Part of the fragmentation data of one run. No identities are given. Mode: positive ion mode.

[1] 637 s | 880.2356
265.2527 = 25
266.2572 = 29
576.5023 = 42
577.5140 = 204
578.5201 = 593
579.5250 = 1000
580.5277 = 862
581.5410 = 78
582.5422 = 51
603.5345 = 62
604.5367 = 276
605.5394 = 648
606.5443 = 554
608.5670 = 21
862.7831 = 45

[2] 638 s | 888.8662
264.2684 = 85
575.5042 = 732
577.5153 = 185
589.5168 = 1000
591.5353 = 554
599.4993 = 57
601.5154 = 85
603.5344 = 429
604.5305 = 52
605.5385 = 57
606.6208 = 58
614.6221 = 71
615.5344 = 589
617.5477 = 152
625.5126 = 50
632.6312 = 43
870.8598 = 425
881.7531 = 545

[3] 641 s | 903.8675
339.2897 = 21
576.5059 = 34
577.5182 = 35
578.5192 = 69
601.5193 = 251
602.5233 = 488
603.5347 = 520
604.5385 = 1000
605.5501 = 240
606.5540 = 450
629.5508 = 37
630.5527 = 91
868.7844 = 21
886.7947 = 128
900.9604 = 32

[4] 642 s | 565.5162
57.0731 = 28
116.9692 = 74
178.0349 = 37
195.0358 = 260
268.9488 = 90
310.9868 = 48
329.0065 = 216
353.0446 = 34
371.0533 = 958
371.0798 = 44
565.5151 = 1000

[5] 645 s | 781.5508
184.0734 = 88
329.2505 = 43
329.2616 = 11
377.1359 = 92
389.3050 = 35
587.0502 = 58
598.4899 = 109
697.5869 = 139
722.4858 = 24
722.5226 = 32
740.5281 = 16
781.5544 = 1000

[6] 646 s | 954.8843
297.2568 = 65
315.2693 = 124
341.3032 = 72
599.5004 = 188
601.5132 = 62
603.5355 = 64
605.5490 = 767
607.5641 = 106
627.5334 = 97
631.5653 = 158
633.5815 = 341
653.5480 = 1000
655.5643 = 764
657.5773 = 283
681.5852 = 77
760.5773 = 57
919.8174 = 66
937.8230 = 801

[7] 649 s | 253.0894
59.0644 = 425
88.9378 = 28
114.9529 = 38
116.9688 = 894
134.9796 = 83
152.9907 = 32
195.0361 = 1000
253.0892 = 67

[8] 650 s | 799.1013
217.0174 = 458
393.0367 = 31
411.0451 = 1000
587.0555 = 72
605.0741 = 213
799.0997 = 98

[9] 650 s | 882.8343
551.5039 = 20
552.5051 = 21
553.5096 = 37
579.5359 = 90
580.5351 = 323
581.5397 = 311
582.5415 = 21
599.4966 = 35
600.4926 = 64
603.5759 = 20
607.5626 = 90
608.5650 = 217
609.5693 = 256
626.5150 = 32
762.5007 = 31
879.9373 = 38
879.9731 = 38
882.8319 = 1000

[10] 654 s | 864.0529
307.2989 = 21
563.5405 = 600
564.5060 = 43
564.5388 = 934
576.5083 = 22
577.5094 = 101
577.5449 = 36
578.5233 = 209
578.5470 = 60
589.5508 = 494
590.5568 = 1000
592.5619 = 29
593.5124 = 22
603.5358 = 37
604.5333 = 92
846.8013 = 208

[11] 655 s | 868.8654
579.5338 = 250
580.5371 = 884
581.5409 = 1000
866.0804 = 24

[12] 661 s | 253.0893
59.0649 = 448
88.9393 = 29
114.9524 = 30
116.9688 = 846
134.9790 = 66
152.9896 = 34
195.0363 = 1000
253.0888 = 87

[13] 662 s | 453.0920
217.0181 = 278
259.0653 = 1000
453.0878 = 204

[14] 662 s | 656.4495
252.9832 = 40
281.0095 = 63
281.0343 = 84
309.0429 = 44
309.0591 = 66
369.3508 = 1000
579.3329 = 100
591.3741 = 582
621.4246 = 31
639.4324 = 63
639.4573 = 63
656.4553 = 160

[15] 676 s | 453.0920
217.0169 = 230
259.0650 = 1000
392.9364 = 23
453.0966 = 290

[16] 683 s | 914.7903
165.0909 = 118
428.3696 = 6
429.3734 = 74
486.4308 = 189
720.5610 = 16
829.7222 = 7
832.5961 = 13
854.7067 = 6
896.7415 = 5
911.8983 = 6
911.9681 = 11
914.7944 = 1000

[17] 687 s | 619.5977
57.0358 = 9
83.0906 = 6
85.1006 = 8
169.2026 = 6
195.0347 = 8
217.0362 = 5
339.2469 = 8
425.3013 = 14
515.2253 = 5
543.5338 = 11
559.3984 = 23
559.4773 = 11
601.5011 = 28
601.5738 = 11
617.6379 = 9
619.6010 = 1000

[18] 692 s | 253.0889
59.0648 = 440
88.9386 = 30
114.9527 = 34
116.9689 = 803
134.9789 = 67
152.9898 = 32
195.0362 = 1000
253.0881 = 96

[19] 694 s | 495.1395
217.0173 = 142
238.9974 = 58
259.0640 = 1000
301.0728 = 103
301.1393 = 32
301.1539 = 71
350.8867 = 21
391.0029 = 74
433.0796 = 23
435.0213 = 93
435.0360 = 23
476.9278 = 49
495.1352 = 232

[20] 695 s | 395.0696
98.9411 = 56
140.9859 = 100
195.0382 = 27
201.0440 = 1000
294.0072 = 35
335.0510 = 45
395.0732 = 594

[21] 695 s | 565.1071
116.9690 = 36
195.0357 = 292
268.9504 = 28
310.9962 = 60
329.0058 = 170
353.0440 = 22
371.0545 = 1000

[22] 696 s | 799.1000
217.0174 = 640
393.0378 = 33
411.0454 = 1000
587.0570 = 62
605.0750 = 353
781.0956 = 30
799.0994 = 143

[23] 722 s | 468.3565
159.0392 = 10
188.0439 = 66
202.0593 = 74
217.0304 = 47
274.1090 = 53
274.1216 = 13
274.1445 = 13
385.9734 = 117
425.3367 = 82
427.0047 = 66
427.0228 = 33
468.3569 = 1000

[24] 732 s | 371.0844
116.9686 = 481
118.9840 = 23
134.9792 = 43
159.0150 = 21
184.8549 = 48
195.0357 = 1000
266.9994 = 26
268.9500 = 110
310.9978 = 139
329.0070 = 288
353.0423 = 64
355.0680 = 30

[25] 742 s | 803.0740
217.0186 = 42
393.0360 = 1000
609.0451 = 395
803.0714 = 351

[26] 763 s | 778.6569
193.0170 = 34
221.0482 = 204
237.0414 = 30
461.2859 = 43
473.3293 = 296
491.3400 = 22
713.5699 = 25
725.6130 = 93
743.6212 = 1000
760.6558 = 27
761.6237 = 109
778.6570 = 685

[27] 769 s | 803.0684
217.0169 = 40
377.0633 = 45
393.0360 = 1000
609.0452 = 414
803.0681 = 542

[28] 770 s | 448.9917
116.9686 = 35
232.9907 = 36
239.0016 = 22
254.9736 = 229
254.9950 = 180
272.9765 = 108
304.8739 = 25
330.9381 = 26
345.0181 = 27
361.0287 = 62
362.8775 = 24
364.8996 = 94
388.9703 = 43
405.0289 = 33
413.0287 = 30
430.9383 = 30
431.0090 = 57
448.9940 = 1000

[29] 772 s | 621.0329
146.8736 = 29
232.9841 = 111
324.9085 = 220
340.9039 = 23
342.9204 = 20
366.9526 = 28
427.0111 = 938
445.0226 = 55
602.9059 = 20
603.0286 = 507
621.0389 = 1000

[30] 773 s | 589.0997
140.9863 = 21
195.0361 = 23
201.0443 = 451
219.0546 = 26
393.8326 = 20
395.0720 = 1000
589.1010 = 100

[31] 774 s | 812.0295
441.9867 = 117
515.9021 = 45
531.8928 = 20
575.9547 = 31
618.0026 = 1000
812.0317 = 296

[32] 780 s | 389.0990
116.9689 = 341
134.9788 = 53
152.9894 = 28
195.0364 = 1000
329.0076 = 22
371.0537 = 320

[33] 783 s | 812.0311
441.9857 = 127
515.9028 = 43
531.8948 = 23
575.9575 = 42
618.0043 = 1000
812.0340 = 311

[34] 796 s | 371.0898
116.9693 = 571
118.9852 = 22
134.9775 = 63
159.0142 = 36
184.8567 = 52
192.8981 = 21
195.0361 = 1000
232.9832 = 21
268.9515 = 105
293.0049 = 27
295.0027 = 44
310.9969 = 151
329.0070 = 344
353.0448 = 77

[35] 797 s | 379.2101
84.0796 = 51
116.9779 = 40
119.0681 = 41
149.0249 = 1000
154.9343 = 70
195.0364 = 403
214.9554 = 136
214.9679 = 27
249.0670 = 88
296.9992 = 64
318.9736 = 133
318.9988 = 67
379.2074 = 326

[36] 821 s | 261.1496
98.9766 = 1000
99.9808 = 285
140.0020 = 162
141.0059 = 68
158.9673 = 144
158.9949 = 144
159.0359 = 173
160.0000 = 72
160.0383 = 405
200.0254 = 65
201.0446 = 97
201.0521 = 162

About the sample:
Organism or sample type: Homo sapiens
Run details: method: QTOF positive mode; material: plasma
Data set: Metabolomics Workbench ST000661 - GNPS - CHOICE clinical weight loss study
